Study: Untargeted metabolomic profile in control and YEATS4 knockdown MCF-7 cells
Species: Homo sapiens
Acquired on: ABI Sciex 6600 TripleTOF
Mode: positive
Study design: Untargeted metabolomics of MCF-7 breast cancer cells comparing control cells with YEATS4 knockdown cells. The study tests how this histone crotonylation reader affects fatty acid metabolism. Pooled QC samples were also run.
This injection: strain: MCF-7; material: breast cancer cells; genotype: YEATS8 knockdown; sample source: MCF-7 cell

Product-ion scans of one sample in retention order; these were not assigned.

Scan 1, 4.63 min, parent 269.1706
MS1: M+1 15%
77.042 5
91.056 100
95.051 34
110.074 18
119.052 61
123.048 43
136.079 44

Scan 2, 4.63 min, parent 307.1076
91.058 5
119.054 19
123.046 24
136.081 100
147.048 20
165.058 79
182.089 22

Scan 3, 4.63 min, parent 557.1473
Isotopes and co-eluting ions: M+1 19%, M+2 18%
119.057 6
123.052 9
126.026 9
136.078 28
165.058 63
182.087 100
251.042 12
290.108 6
307.108 15
384.048 6
399.022 6
426.247 6
432.116 6

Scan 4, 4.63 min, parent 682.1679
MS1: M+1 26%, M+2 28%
125.922 20
141.124 20
165.065 20
182.091 100
204.075 20
226.029 20
241.030 20
251.046 80
268.828 20
287.152 20
289.777 20
303.102 20
307.110 80
376.059 40
501.102 40
519.003 40
565.081 60
592.130 40

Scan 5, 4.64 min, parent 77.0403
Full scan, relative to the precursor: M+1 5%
41.051 43
41.919 43
46.929 50
48.947 43
50.018 100
50.972 43
53.028 43
54.078 43
57.993 43
58.513 43
59.042 43
59.559 43
60.124 43
60.576 43
61.162 43
61.993 43
65.344 50
67.727 50

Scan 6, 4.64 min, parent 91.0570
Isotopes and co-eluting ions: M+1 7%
41.038 8
63.024 13
65.040 100
91.056 44

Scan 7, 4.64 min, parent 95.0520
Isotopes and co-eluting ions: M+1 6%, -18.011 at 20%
41.039 10
50.015 5
51.024 40
53.040 12
65.041 12
77.040 100
81.033 5
91.058 5
95.050 10

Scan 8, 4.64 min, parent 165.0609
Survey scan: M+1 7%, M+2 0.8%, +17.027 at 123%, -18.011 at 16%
53.039 8
65.039 13
77.040 62
82.998 22
91.056 42
95.051 100
103.056 4
105.046 4
109.066 7
111.006 11
119.052 38
123.048 22

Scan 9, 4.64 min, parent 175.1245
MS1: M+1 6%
53.039 5
60.056 14
70.067 100
72.083 5
77.042 5
95.051 16
116.076 5
119.052 6

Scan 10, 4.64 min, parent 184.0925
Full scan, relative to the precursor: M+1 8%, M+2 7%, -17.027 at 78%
83.001 19
91.056 100
92.060 32
93.063 26
95.053 27
96.056 11
97.055 20
111.006 13
119.052 29
120.054 7
121.059 33
123.046 11
124.047 12
125.054 27
136.083 15
137.081 8
138.083 33
149.054 7

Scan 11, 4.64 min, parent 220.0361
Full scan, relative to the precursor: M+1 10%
56.967 70
77.039 35
83.003 52
86.034 52
91.058 87
93.066 35
98.026 35
98.975 35
102.973 35
119.054 35
120.057 35
123.049 52
133.000 70
157.081 87
174.029 70
177.147 52
185.075 52
206.023 100

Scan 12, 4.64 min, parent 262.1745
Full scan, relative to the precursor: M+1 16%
60.080 6
85.031 100
101.064 8
103.039 11

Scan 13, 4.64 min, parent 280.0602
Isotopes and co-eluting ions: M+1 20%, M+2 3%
56.966 48
81.998 9
85.030 7
98.977 100
133.000 21
147.017 19
147.988 79
149.026 23
150.030 14
163.008 9
172.016 12
174.029 20
176.041 26
192.047 12
202.026 29
206.019 92
220.039 64
235.039 7

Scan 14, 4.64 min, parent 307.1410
86.101 5
91.055 8
110.072 12
112.094 6
119.054 11
123.048 39
136.079 90
147.048 21
150.056 6
151.066 8
152.059 6
165.060 100
182.087 36
206.025 6
232.120 6
233.124 8
243.132 6
272.103 21

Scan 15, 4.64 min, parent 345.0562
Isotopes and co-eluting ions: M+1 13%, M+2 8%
136.081 4
163.975 100
168.000 6
181.987 5
285.086 8
300.036 10

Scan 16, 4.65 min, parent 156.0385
40.972 4
56.051 10
56.965 4
66.041 4
68.051 4
72.084 4
72.937 4
81.047 8
82.056 26
83.062 56
85.079 4
93.049 60
95.062 8
110.075 100
111.063 4
118.068 4

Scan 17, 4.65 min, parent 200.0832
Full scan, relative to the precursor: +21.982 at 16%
98.977 100
118.070 6
119.074 14
154.047 16

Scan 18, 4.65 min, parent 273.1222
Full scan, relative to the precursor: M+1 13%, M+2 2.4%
56.966 23
71.955 7
72.082 9
72.962 15
74.024 5
84.964 5
94.001 5
97.000 7
98.977 9
108.015 5
110.028 7
118.072 5
119.080 5
126.023 12
138.026 11
139.010 11
156.036 100
174.056 7

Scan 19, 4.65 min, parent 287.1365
40.960 25
56.964 50
68.032 25
70.066 50
71.072 25
71.950 25
72.080 50
72.965 25
83.976 50
84.960 50
110.074 50
126.029 100
136.081 50
141.004 50
153.026 75
156.036 100
163.971 75
214.107 100

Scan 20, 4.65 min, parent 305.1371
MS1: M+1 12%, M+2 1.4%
83.062 15
95.062 14
110.074 53
112.091 57
124.080 22
150.059 100
152.075 12
156.080 21
199.093 22
200.087 14
214.105 26
226.107 35
232.116 33
243.132 36
244.114 24
270.097 55
288.110 13
305.134 12

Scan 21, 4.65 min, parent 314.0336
110.074 9
112.093 11
124.080 12
139.013 9
150.061 24
156.036 100
174.048 13
199.095 17
214.105 12
214.961 6
226.111 14
232.116 7
242.103 7
243.130 10
244.121 15
261.144 6
270.097 25
273.124 33

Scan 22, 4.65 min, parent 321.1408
56.965 22
98.977 22
126.024 15
144.997 15
147.019 15
147.990 37
156.040 57
163.012 15
172.018 15
174.033 15
176.053 15
190.002 15
192.041 15
204.041 29
220.037 100
234.015 15
260.114 15
273.122 44

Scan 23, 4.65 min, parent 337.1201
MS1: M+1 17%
56.964 5
133.002 5
147.987 38
156.035 13
163.014 5
172.018 5
174.048 9
176.045 14
192.035 8
202.028 24
206.017 9
220.035 100
238.046 11
292.091 5
337.120 6

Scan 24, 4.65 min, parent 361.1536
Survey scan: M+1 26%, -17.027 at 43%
56.966 17
72.086 17
134.070 17
136.068 17
143.119 17
143.998 17
147.983 84
152.063 17
156.045 17
165.066 17
188.035 33
202.028 33
220.029 100
235.081 67
252.108 33
254.122 33
298.124 50
315.160 50

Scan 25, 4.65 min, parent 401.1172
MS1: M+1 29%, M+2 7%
70.065 60
86.098 33
141.107 66
147.989 25
157.143 7
169.102 98
185.138 7
202.024 10
206.021 7
220.035 100
233.160 20
238.046 10
250.099 7
282.194 12
284.102 15
286.188 7
288.208 12
356.096 7

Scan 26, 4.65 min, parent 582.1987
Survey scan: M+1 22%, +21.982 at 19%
69.903 8
70.071 8
86.100 15
112.021 8
120.070 8
140.079 8
141.104 23
147.994 8
169.102 15
184.027 8
202.018 8
206.019 8
220.039 38
231.746 15
233.139 8
282.196 15
401.116 100
424.146 15

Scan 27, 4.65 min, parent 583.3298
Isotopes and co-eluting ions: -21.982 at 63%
102.854 2
204.069 2
209.922 2
224.889 2
335.062 2
337.136 2
343.063 2
352.203 2
401.113 6
402.122 8
452.082 4
454.083 4
466.053 4
477.574 6
482.272 4
565.312 4
581.512 4
583.330 100

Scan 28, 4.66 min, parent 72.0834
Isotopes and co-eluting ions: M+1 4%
42.036 100
55.057 15
56.052 47
57.060 62

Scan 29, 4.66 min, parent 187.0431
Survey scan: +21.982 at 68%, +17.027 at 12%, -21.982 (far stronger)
57.035 6
94.990 37
113.002 100

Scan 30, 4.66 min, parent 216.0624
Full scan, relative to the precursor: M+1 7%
54.985 4
56.967 13
71.955 4
72.082 4
94.993 6
98.978 100
113.005 7
126.031 4
139.013 4

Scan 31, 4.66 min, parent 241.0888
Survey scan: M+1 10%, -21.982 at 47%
72.083 5
82.998 6
98.978 100

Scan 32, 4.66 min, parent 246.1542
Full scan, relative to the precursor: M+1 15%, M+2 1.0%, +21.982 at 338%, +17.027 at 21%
86.098 100
87.057 42
98.977 22
132.107 26
143.121 14
163.973 13

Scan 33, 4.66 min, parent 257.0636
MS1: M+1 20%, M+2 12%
56.965 9
86.098 9
98.978 100
126.028 11
156.038 13

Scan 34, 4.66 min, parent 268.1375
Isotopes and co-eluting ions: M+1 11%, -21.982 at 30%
98.978 14
121.995 5
124.010 12
136.070 25
140.006 5
142.020 5
155.048 100
156.035 5
223.978 9

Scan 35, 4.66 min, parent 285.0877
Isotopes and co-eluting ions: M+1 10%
56.965 17
72.961 5
121.996 62
126.028 6
138.026 4
140.007 100
156.036 25
158.019 4
168.002 97
239.082 33
257.095 4

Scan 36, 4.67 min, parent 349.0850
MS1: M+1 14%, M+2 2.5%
56.966 5
121.995 5
133.002 5
140.006 14
147.987 32
168.005 20
172.016 5
174.031 5
176.041 14
179.979 5
192.043 8
202.024 17
206.019 11
220.033 100
238.042 11
304.069 5
349.089 6

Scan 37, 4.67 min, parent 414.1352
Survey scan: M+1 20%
140.007 6
168.004 24
220.039 4
239.077 13
257.095 7
285.086 100
303.097 6

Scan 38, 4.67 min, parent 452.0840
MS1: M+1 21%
72.079 2
100.078 2
118.090 2
134.993 2
136.084 2
141.819 2
168.005 4
239.082 4
285.084 12
303.092 4
323.032 31
323.138 9
335.008 18
341.049 6
353.005 6
406.049 4
434.082 4
452.085 100

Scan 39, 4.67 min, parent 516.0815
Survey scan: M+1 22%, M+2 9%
169.869 2
182.083 2
201.134 2
212.043 2
216.212 2
236.276 2
298.146 3
323.030 3
335.000 6
387.034 37
387.153 5
405.030 3
451.553 3
452.082 21
456.065 3
471.061 5
499.041 3
516.078 100

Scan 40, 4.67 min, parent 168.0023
40.935 29
56.969 67
79.055 33
80.051 33
84.997 67
85.974 33
91.060 33
92.064 33
94.982 67
103.056 67
105.066 33
113.005 33
117.965 33
120.094 67
121.087 33
122.095 100
126.922 33
149.837 33

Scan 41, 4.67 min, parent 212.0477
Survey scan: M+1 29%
45.024 20
56.968 40
80.036 20
82.041 20
82.998 40
84.048 20
89.063 40
98.066 20
105.060 20
111.011 40
112.011 20
122.049 20
124.091 100
153.042 20
156.001 20
166.042 80
167.083 60
195.111 40

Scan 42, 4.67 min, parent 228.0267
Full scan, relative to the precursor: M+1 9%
56.965 5
83.062 5
98.978 16
110.074 100
111.059 6
121.991 8
140.004 10
156.080 8
182.097 4

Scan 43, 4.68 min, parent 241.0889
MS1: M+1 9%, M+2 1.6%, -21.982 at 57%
98.977 100
110.075 4
123.054 6

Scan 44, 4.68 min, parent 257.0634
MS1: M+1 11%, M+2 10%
86.100 8
98.977 100
156.038 11

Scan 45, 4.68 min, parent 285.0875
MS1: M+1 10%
56.966 21
98.977 11
121.996 61
124.016 5
126.026 5
140.004 100
156.038 51
168.000 99
174.055 5
239.077 13
257.092 7

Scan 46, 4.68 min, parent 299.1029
56.965 31
72.079 21
91.056 21
98.977 21
121.996 65
123.048 21
128.036 21
136.079 31
140.004 82
152.059 31
156.036 42
165.062 31
168.002 100
170.055 31
191.070 64
197.039 21
253.095 21
257.979 21

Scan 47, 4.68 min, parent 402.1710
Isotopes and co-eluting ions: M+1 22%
70.065 74
71.070 20
86.098 20
87.101 14
121.998 14
141.109 27
142.110 14
156.040 27
157.137 14
158.136 14
168.002 27
169.098 84
170.107 54
174.050 14
234.163 20
273.124 97
283.198 20
285.093 100

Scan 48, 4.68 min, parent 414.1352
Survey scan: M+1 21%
140.004 6
156.035 6
168.002 28
239.077 13
257.088 6
273.120 8
285.086 100
303.097 10

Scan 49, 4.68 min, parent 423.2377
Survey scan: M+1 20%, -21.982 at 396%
49.983 2
72.085 2
119.029 2
124.011 2
142.052 4
196.031 4
209.094 4
276.175 9
285.084 7
299.039 4
304.174 13
322.184 19
323.037 4
326.174 4
361.232 11
379.210 5
405.239 4
423.238 100

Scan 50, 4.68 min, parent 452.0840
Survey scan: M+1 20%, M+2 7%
86.060 4
160.013 4
163.132 4
254.003 4
260.094 4
276.173 4
290.201 4
297.154 8
305.102 8
322.149 8
323.029 28
323.133 8
335.000 19
353.005 11
361.232 11
405.219 8
423.241 15
452.085 100

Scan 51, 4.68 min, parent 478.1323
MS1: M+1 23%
82.980 5
89.920 5
147.016 5
147.980 5
157.142 5
167.982 5
202.022 5
205.074 11
220.028 27
223.070 5
227.010 5
238.044 11
289.070 11
318.978 11
335.000 11
349.079 100
437.100 27
448.018 16

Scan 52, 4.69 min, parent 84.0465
41.042 29
41.907 6
42.036 100
43.020 14
54.035 6
56.051 22
57.966 6
60.909 6
61.998 6
63.993 6
66.015 6
66.942 6
69.060 6
70.952 6
77.891 6
78.966 6
81.962 6
84.048 22

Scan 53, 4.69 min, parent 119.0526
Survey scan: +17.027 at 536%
42.035 5
55.056 26
56.058 100
57.059 11
58.061 23
65.039 6
72.081 21
73.086 74
91.059 7

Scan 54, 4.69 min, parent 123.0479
41.028 8
42.033 53
51.023 8
53.038 8
55.058 4
56.059 6
58.063 4
65.042 6
67.056 4
72.085 4
73.086 11
77.040 100
78.035 12
80.048 34
82.060 4
95.051 24
105.050 4

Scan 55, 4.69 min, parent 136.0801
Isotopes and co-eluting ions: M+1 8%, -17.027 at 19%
65.041 20
91.055 100
107.052 19
119.035 9

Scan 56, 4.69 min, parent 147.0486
41.040 16
56.051 16
65.040 44
67.056 8
69.034 8
77.040 12
84.082 100
86.063 8
91.059 78
119.049 30

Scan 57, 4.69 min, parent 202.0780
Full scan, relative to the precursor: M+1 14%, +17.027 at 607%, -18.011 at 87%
41.041 10
46.954 10
55.056 10
58.961 10
72.083 10
77.043 10
83.052 20
84.045 30
91.056 40
98.976 40
100.984 20
102.970 50
118.071 40
119.072 88
127.046 20
134.890 20
156.038 100
171.041 20

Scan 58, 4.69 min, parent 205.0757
56.967 13
82.066 7
85.034 7
86.038 13
115.055 20
117.070 20
118.068 83
119.077 13
130.071 13
132.086 34
142.067 20
143.079 20
144.087 34
146.065 100
159.099 13
163.975 34
170.064 20
188.079 13

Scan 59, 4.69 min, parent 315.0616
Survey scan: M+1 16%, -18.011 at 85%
56.052 20
65.006 20
73.084 20
84.049 60
90.055 40
98.977 60
107.054 40
124.010 40
130.051 100
156.035 100
157.042 80
168.002 40
174.050 40
207.051 40
214.043 40
230.010 40
257.104 40
274.131 40

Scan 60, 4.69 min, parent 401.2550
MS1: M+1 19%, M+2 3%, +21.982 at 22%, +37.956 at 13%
70.066 52
86.097 35
141.104 29
157.137 8
169.102 100
185.134 17
215.144 5
220.041 12
233.154 13
282.191 10

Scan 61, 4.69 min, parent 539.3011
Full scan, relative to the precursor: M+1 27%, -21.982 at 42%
70.071 1
83.110 1
86.100 2
141.109 1
157.141 1
158.081 1
169.105 3
184.086 1
185.134 1
205.213 1
220.031 1
233.162 2
288.220 1
369.198 2
440.226 16
504.260 1
537.641 1
539.304 100

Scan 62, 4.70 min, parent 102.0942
41.043 8
42.036 12
43.021 8
44.981 8
46.998 4
56.052 4
57.014 4
58.068 100
59.075 12
61.027 4
74.010 8
87.069 4

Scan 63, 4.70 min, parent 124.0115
42.035 100
83.000 12
111.006 11

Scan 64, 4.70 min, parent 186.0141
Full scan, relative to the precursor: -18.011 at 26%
41.038 21
43.067 21
48.943 21
50.057 21
50.945 21
54.987 21
68.049 50
69.085 25
71.052 25
83.005 25
84.000 25
85.001 100
92.062 25
96.997 25
103.012 50
111.008 50
113.005 100
126.020 25

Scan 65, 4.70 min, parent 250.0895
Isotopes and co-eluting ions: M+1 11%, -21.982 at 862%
55.055 33
72.089 33
73.066 33
83.062 33
84.077 33
87.876 33
101.065 33
102.060 33
113.028 33
121.996 67
124.087 33
126.015 33
131.059 33
132.058 67
140.009 67
156.038 67
168.113 67
186.122 100

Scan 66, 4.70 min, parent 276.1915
41.039 5
56.966 5
60.080 10
69.073 10
72.086 5
85.030 92
86.097 32
97.068 10
98.978 100
115.078 27
116.987 5
126.027 5
139.011 5
143.124 25
156.033 10
216.065 8
217.116 5
276.194 8

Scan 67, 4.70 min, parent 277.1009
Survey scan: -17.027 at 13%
59.064 15
61.041 8
69.071 8
73.030 8
84.084 8
85.030 53
86.034 8
98.978 100
99.978 8
110.062 8
115.079 8
116.098 15
124.010 8
141.105 8
143.126 8
156.042 15
272.015 15
277.101 43

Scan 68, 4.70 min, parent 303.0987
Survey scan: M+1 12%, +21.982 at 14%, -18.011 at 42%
56.966 10
67.981 7
84.964 7
110.075 10
112.009 30
124.010 63
142.023 7
156.001 100
174.055 7
221.043 7
223.087 7
229.099 7
241.096 10
273.090 10

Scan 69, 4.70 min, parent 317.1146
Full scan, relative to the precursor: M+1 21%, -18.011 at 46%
86.097 17
88.902 8
98.980 34
101.074 17
112.011 42
124.013 25
138.029 17
147.084 42
156.003 100
170.055 59
181.085 17
195.015 17
200.081 25
216.071 25
239.123 17
256.971 42
257.153 17
287.099 17

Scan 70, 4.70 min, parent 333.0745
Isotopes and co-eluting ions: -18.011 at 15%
56.965 5
72.078 5
93.997 5
97.047 5
98.067 5
98.980 23
108.054 5
112.009 9
124.011 23
139.006 9
156.001 100
173.067 9
185.063 14
216.063 23
223.045 9
255.042 9
273.045 23
302.999 9

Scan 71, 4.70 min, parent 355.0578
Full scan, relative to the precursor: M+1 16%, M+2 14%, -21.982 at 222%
58.071 11
72.898 11
156.035 45
177.980 56
195.997 22
196.951 22
198.966 22
213.981 22
214.963 100
232.980 22
241.168 34
256.046 34
263.051 22
270.976 34
273.015 22
277.029 22
295.033 45
314.028 67

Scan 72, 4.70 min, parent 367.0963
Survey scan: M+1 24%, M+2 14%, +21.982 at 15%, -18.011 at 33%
67.984 7
72.080 13
82.982 13
112.011 20
124.015 20
136.086 7
147.068 7
147.988 7
155.999 100
172.965 7
174.013 7
176.146 13
202.022 20
220.037 93
238.048 13
244.167 13
265.976 13
337.087 50

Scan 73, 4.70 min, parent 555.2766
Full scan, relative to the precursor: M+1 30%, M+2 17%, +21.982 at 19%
56.968 4
142.018 4
146.007 4
156.003 8
176.144 4
177.037 8
184.082 8
215.260 4
220.003 4
281.158 4
305.861 4
313.816 8
325.023 4
384.053 8
456.215 8
490.034 8
511.255 8
555.272 100

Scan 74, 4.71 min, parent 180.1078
45.037 7
56.968 14
65.936 7
73.031 18
80.052 11
92.054 7
93.060 27
108.082 100
